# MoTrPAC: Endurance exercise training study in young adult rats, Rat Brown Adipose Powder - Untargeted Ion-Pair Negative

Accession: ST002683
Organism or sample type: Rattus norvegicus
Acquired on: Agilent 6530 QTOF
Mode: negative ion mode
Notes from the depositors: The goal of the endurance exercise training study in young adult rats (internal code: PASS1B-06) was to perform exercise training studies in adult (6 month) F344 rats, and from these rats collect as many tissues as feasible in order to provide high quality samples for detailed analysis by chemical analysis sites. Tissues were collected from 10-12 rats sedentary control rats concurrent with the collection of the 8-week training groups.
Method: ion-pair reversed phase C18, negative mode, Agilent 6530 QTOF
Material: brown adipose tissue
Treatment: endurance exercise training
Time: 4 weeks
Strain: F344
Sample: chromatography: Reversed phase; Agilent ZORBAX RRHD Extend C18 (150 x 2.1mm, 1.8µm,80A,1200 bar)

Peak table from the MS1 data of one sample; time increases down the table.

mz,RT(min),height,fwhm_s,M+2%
299.006,9.61,2.3e3,20,-
813.064,9.65,4.1e3,8,-
662.050,9.65,2.3e3,6,-
1161.100,9.66,9.6e3,5,13
682.128,9.66,6.1e3,12,-
750.002,9.66,5.3e3,7,-
659.010,9.66,4.1e3,6,-
1183.080,9.66,3.8e3,5,-
834.979,9.66,3.2e3,6,-
382.100,9.66,2.8e3,5,-
1155.086,9.66,2.3e3,5,-
590.091,9.68,9.9e3,9,5
788.068,9.68,9.7e3,5,-
687.051,9.68,5.2e3,6,-
832.032,9.68,2.4e3,3,-
228.997,9.68,2.2e3,7,-
1001.088,9.70,4.8e3,5,-
810.049,9.70,3.9e3,5,-
207.015,9.70,3.4e3,7,-
1023.071,9.70,3.0e3,5,-
135.030,9.70,2.9e3,6,-
115.005,9.71,4.7e3,5,-
526.995,9.71,2.9e3,6,-
402.996,9.73,6.2e3,6,-
160.044,9.73,5.3e3,4,-
678.096,9.73,3.3e3,6,-
766.040,9.73,3.0e3,4,-
59.015,9.76,6.3e3,12,-
206.969,9.76,2.3e3,6,-
184.987,9.78,1.1e4,6,-
827.045,9.78,7.7e3,5,-
928.060,9.78,6.2e3,4,-
370.980,9.78,5.2e3,5,-
369.277,9.78,4.7e3,6,-
950.043,9.78,3.8e3,4,-
543.082,9.78,3.7e3,4,-
137.039,9.78,3.0e3,5,-
849.027,9.78,2.7e3,3,-
457.016,9.78,2.3e3,3,-
379.072,9.78,2.2e3,5,-
